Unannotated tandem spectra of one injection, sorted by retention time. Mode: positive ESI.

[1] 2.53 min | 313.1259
78.8755: 5; 85.9241: 5; 86.0969: 7; 97.0758: 5; 263.1314: 7; 295.1163: 14; 313.1258: 100

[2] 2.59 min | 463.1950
70.0657: 9; 72.0813: 8; 72.8745: 5; 86.0966: 7; 104.1070: 8; 110.0713: 11; 180.8582: 7; 219.7979: 6; 299.2145: 8; 319.3654: 6; 332.8756: 7; 463.1937: 100

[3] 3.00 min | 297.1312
50.9174: 5; 109.0649: 6; 117.0699: 11; 159.1172: 9; 188.8480: 6; 265.1055: 9; 279.1201: 8; 297.1303: 100

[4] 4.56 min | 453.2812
184.0735: 7; 234.9666: 3; 453.2847: 100

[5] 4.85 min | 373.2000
57.0340: 6; 67.0546: 4; 69.0701: 7; 79.0545: 5; 81.0702: 11; 91.0544: 5; 105.0698: 6; 129.0544: 6; 131.0851: 7; 133.0650: 6; 133.1010: 7; 147.0807: 7; 183.1170: 6; 201.1262: 5; 271.2066: 4; 313.9362: 5; 363.1689: 5; 373.1988: 100

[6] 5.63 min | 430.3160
55.0547: 40; 56.0005: 38; 71.0858: 46; 79.0541: 47; 81.0701: 68; 122.9328: 51; 184.0728: 100; 188.8144: 46; 293.2109: 67

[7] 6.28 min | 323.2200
67.0548: 5; 69.0702: 6; 81.0701: 13; 85.0502: 6; 93.0699: 9; 95.0856: 8; 109.0650: 11; 109.1011: 8; 121.1017: 6; 168.0962: 5; 291.1947: 9; 323.2223: 100

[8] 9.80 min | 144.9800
62.9295: 19; 103.9556: 10; 121.9662: 100; 144.9826: 4

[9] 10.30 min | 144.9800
62.9295: 20; 103.9557: 12; 121.9662: 100

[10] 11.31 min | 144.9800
62.9295: 19; 103.9556: 12; 121.9661: 100; 144.9823: 3

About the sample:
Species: Mus musculus
Mass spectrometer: Q Exactive
Study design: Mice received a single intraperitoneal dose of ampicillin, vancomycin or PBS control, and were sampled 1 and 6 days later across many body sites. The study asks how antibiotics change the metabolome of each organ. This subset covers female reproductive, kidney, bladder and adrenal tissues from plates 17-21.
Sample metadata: extract: methanol-water (1:1); method: C18 reverse phase, positive ESI, Q Exactive; sex: female; material: kidney
Study: ABX 3D Mouse Plates 17-21
